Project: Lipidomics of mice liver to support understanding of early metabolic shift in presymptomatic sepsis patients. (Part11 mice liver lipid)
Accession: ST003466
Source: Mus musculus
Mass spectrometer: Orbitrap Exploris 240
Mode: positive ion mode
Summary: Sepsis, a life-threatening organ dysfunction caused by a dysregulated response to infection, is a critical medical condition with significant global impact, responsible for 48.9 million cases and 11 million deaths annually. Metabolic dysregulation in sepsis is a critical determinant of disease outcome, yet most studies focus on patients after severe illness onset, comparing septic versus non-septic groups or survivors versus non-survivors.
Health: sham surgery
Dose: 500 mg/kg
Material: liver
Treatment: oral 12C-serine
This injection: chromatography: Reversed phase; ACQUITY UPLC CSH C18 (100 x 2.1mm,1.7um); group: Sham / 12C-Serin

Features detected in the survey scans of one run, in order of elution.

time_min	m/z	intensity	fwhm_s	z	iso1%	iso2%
13.62	1250.282	4.1e5	5	1	104	-
13.62	570.458	3.5e5	8	-	-	-
13.62	371.101	3.2e5	2	-	-	-
13.63	274.274	3.1e5	11	-	-	-
13.63	660.488	2.9e5	8	-	-	-
13.63	610.184	2.7e5	34	-	-	-
13.63	836.622	2.5e5	5	-	-	-
13.64	815.285	7.5e5	3	-	-	-
13.64	1138.251	5.8e5	9	-	-	-
13.64	653.467	2.1e5	3	-	-	-
13.64	694.568	2.1e5	3	-	-	-
13.64	817.190	2.1e5	3	-	-	-
13.64	569.514	2.0e5	3	-	-	-
13.65	551.503	1.5e6	4	1	45	-
13.65	722.528	1.4e6	65	-	-	-
13.65	1134.254	1.2e6	9	1	94	102
13.65	814.284	8.9e5	3	-	-	-
13.65	1190.320	6.5e5	4	1	114	109
13.65	628.587	4.9e5	4	-	-	-
13.65	817.281	4.5e5	3	-	-	-
13.66	684.240	6.6e5	4	1	66	55
13.66	646.577	1.8e5	5	-	-	-
13.67	1186.018	1.4e6	3	1	78	36
13.67	1133.274	3.2e5	3	-	-	-
13.67	742.631	2.4e5	4	-	-	-
13.67	1132.275	2.4e5	3	-	-	-
13.67	719.561	2.0e5	3	-	-	-
13.67	720.874	1.6e5	7	-	-	-
13.69	742.282	6.2e5	4	1	71	57
13.69	714.602	2.6e5	5	1	41	-
13.69	782.607	2.4e5	3	-	-	-
13.70	1388.191	6.1e5	6	1	67	46
13.70	1228.008	4.2e5	3	1	69	-
13.70	747.469	3.8e5	4	-	-	-
13.70	665.461	3.4e5	52	-	-	-
13.70	1442.256	2.9e5	5	1	131	-
13.70	815.456	2.3e5	4	-	-	-
13.70	716.437	1.8e5	15	-	-	-
13.70	665.496	1.7e5	14	-	-	-
13.70	744.454	1.6e5	5	-	-	-
13.70	1020.843	1.6e5	8	-	-	-
13.71	595.530	1.6e6	3	1	41	-
13.71	668.618	1.5e6	3	1	41	9
13.71	313.274	1.1e6	3	1	18	-
13.71	679.482	7.0e5	4	-	-	-
13.71	1386.193	3.8e5	7	1	115	-
13.71	675.471	3.5e5	4	-	-	-
13.71	936.749	2.6e5	12	-	-	-
13.71	1280.960	2.4e5	5	-	-	-
13.71	884.711	1.6e5	5	-	-	-
13.71	473.378	1.6e5	7	-	-	-
13.71	753.484	1.5e5	3	-	-	-
13.72	1262.049	1.6e6	3	1	102	-
13.72	718.634	7.9e5	3	1	48	-
13.72	674.608	4.1e5	5	-	-	-
13.72	341.305	3.7e5	4	-	-	-
13.72	686.551	3.1e5	5	-	-	-
13.72	541.461	2.6e5	7	-	-	-
13.72	350.254	1.7e5	11	-	-	-
13.73	523.451	4.9e5	5	-	-	-
13.73	892.679	4.8e5	5	1	62	-
13.73	623.501	4.6e5	6	1	44	-
13.73	613.462	3.5e5	4	-	-	-
13.73	950.322	3.0e5	3	-	-	-
13.73	735.515	2.5e5	3	-	-	-
13.73	1313.068	2.4e5	3	-	-	-
13.73	781.576	2.2e5	5	-	-	-
13.73	702.490	1.8e5	7	-	-	-
13.73	660.592	1.7e5	5	-	-	-
13.73	681.845	1.7e5	7	-	-	-
13.73	784.579	1.7e5	12	-	-	-
13.73	236.168	1.6e5	9	-	-	-
13.74	688.584	1.2e6	4	1	51	-
13.74	1288.065	9.2e5	3	1	104	-
13.74	1298.144	7.7e5	3	1	67	40
13.74	1352.207	6.6e5	3	1	129	-
13.74	1296.142	5.2e5	3	1	114	-
13.74	965.783	2.4e5	10	-	-	-
13.74	992.812	2.3e5	8	1	55	-
13.74	908.275	2.0e5	6	1	78	-
13.74	710.394	1.8e5	15	-	-	-
13.74	653.572	1.8e5	3	-	-	-
13.74	970.739	1.6e5	13	-	-	-
13.74	566.570	1.6e5	7	-	-	-
13.74	744.672	1.6e5	3	-	-	-
13.75	339.289	1.4e6	7	1	25	-
13.75	980.333	1.2e6	3	1	77	74
13.75	693.567	1.0e6	4	1	38	-
13.75	866.664	8.0e5	5	1	55	-
13.75	889.232	4.3e5	3	1	60	64
13.75	729.498	2.3e5	9	-	-	-
13.75	970.314	2.0e5	3	-	-	-
13.75	675.611	1.7e5	7	-	-	-
13.75	929.222	1.7e5	3	-	-	-
13.75	691.508	1.6e5	7	-	-	-
13.75	1114.320	1.5e5	6	-	-	-
13.75	956.212	1.5e5	5	-	-	-
13.75	731.536	1.5e5	4	-	-	-
13.76	603.535	1.6e6	4	1	37	-
13.76	664.457	1.5e6	64	-	-	-
13.76	694.634	1.2e6	4	1	47	17
13.76	621.546	1.0e6	4	1	40	-
13.76	952.301	8.0e5	3	-	-	-
13.76	711.514	7.9e5	4	1	43	-
13.76	953.302	7.7e5	4	1	76	44
13.76	967.318	6.0e5	5	1	81	-
13.76	705.497	5.7e5	4	1	70	-
13.76	1191.315	5.5e5	4	-	-	-
13.76	773.485	3.1e5	4	-	-	-
13.76	701.486	2.9e5	3	-	-	-
13.76	1132.273	2.8e5	3	-	-	-
13.76	728.498	2.7e5	12	-	-	-
13.76	945.200	2.3e5	3	1	76	-
13.76	930.223	2.2e5	3	-	-	-
13.76	941.705	2.0e5	12	-	-	-
13.76	524.454	1.8e5	5	-	-	-
13.76	238.099	1.8e5	9	-	-	-
13.76	1305.972	1.7e5	7	-	-	-
13.76	733.544	1.7e5	11	-	-	-
13.76	779.502	1.5e5	4	-	-	-
13.76	1163.284	1.5e5	4	1	82	-
13.77	841.474	1.5e5	3	-	-	-
13.78	779.249	1.7e5	6	-	-	-
13.80	1263.114	3.9e5	5	-	-	-
13.80	1058.256	3.8e5	5	1	95	91
13.80	746.326	2.6e5	3	-	-	-
13.81	616.564	1.6e6	4	1	44	-
13.81	658.553	1.1e6	4	1	36	-
13.81	667.670	7.0e5	4	1	51	-
13.81	774.602	5.7e5	5	1	48	-
13.81	679.673	4.8e5	4	1	48	-
13.81	665.655	1.8e5	3	-	-	-
13.82	576.571	8.6e5	5	1	42	-
13.82	868.679	5.6e5	5	1	55	-
13.82	632.538	2.8e5	3	-	-	-
13.82	796.581	1.8e5	13	-	-	-
13.83	1087.161	6.2e5	3	1	84	73
13.83	1086.160	5.6e5	3	-	-	-
13.83	1264.203	5.3e5	4	1	119	-
13.83	1278.221	4.4e5	4	1	108	99
13.83	1204.238	3.0e5	5	1	110	-
13.83	848.635	2.9e5	3	-	-	-
13.83	566.549	2.9e5	4	-	-	-
13.83	1142.221	2.6e5	3	1	96	81
13.83	1219.254	2.2e5	5	1	114	70
13.83	792.671	1.9e5	3	-	-	-
13.84	1292.239	1.6e6	4	1	111	-
13.84	1232.272	1.2e6	5	1	117	-
13.84	842.663	1.1e6	5	1	48	15
13.84	1076.287	9.1e5	4	1	70	-
13.84	800.617	2.5e5	5	1	42	-
13.84	341.305	2.4e5	3	-	-	-
13.84	927.729	2.2e5	7	1	51	-
13.84	1259.108	2.1e5	3	1	62	-
13.84	756.635	1.9e5	7	1	51	-
13.84	1218.254	1.8e5	5	-	-	-
13.84	978.833	1.6e5	5	-	-	-
13.84	1257.108	1.5e5	3	1	107	-
13.85	706.635	1.1e6	3	1	46	13
13.85	950.802	4.2e5	7	1	67	-
13.85	1265.064	4.0e5	3	-	-	-
13.85	789.683	3.4e5	5	-	-	-
13.85	1291.080	3.2e5	3	-	-	-
13.85	816.702	3.0e5	5	-	-	-
13.85	337.274	2.7e5	3	-	-	-
13.85	720.650	2.5e5	3	-	-	-
13.85	922.770	2.3e5	5	1	56	-
13.85	628.551	2.2e5	13	-	-	-
13.85	955.758	2.2e5	4	1	70	-
13.85	643.500	2.1e5	5	-	-	-
13.85	1006.864	1.6e5	3	-	-	-
13.86	784.666	1.5e6	4	1	57	19
13.86	806.648	1.5e6	4	1	50	18
13.86	692.619	1.3e6	3	1	50	-
13.86	629.552	2.2e5	4	-	-	-
13.86	647.561	1.9e5	3	-	-	-
13.86	1444.382	1.9e5	3	1	102	-
13.87	1083.256	5.4e5	3	1	100	60
13.87	1082.254	4.9e5	4	-	-	-
13.87	1054.222	2.5e5	3	1	86	-
13.87	740.220	1.6e5	8	-	-	-
13.88	698.255	9.1e5	6	-	-	-
13.88	691.673	2.8e5	3	-	-	-
13.88	850.633	1.9e5	3	-	-	-
13.88	1382.290	1.6e5	3	-	-	-
13.89	684.570	1.4e6	4	1	46	-
13.89	699.255	6.7e5	5	1	62	33
13.89	705.688	6.5e5	4	1	62	-
13.91	693.687	1.8e6	4	1	50	-
13.91	602.587	1.6e6	4	1	50	-
13.91	658.553	7.8e5	3	1	39	-
13.91	827.700	3.0e5	5	-	-	-
13.91	716.522	1.6e5	12	-	-	-
13.92	1074.287	1.4e6	5	1	95	105
13.92	1130.348	8.2e5	4	1	86	-
13.92	1133.349	4.9e5	3	-	-	-
13.92	468.390	3.0e5	166	-	-	-
13.92	731.536	2.7e5	5	-	-	-
13.92	1311.194	2.6e5	5	1	84	-
13.92	424.897	2.4e5	10	-	-	-
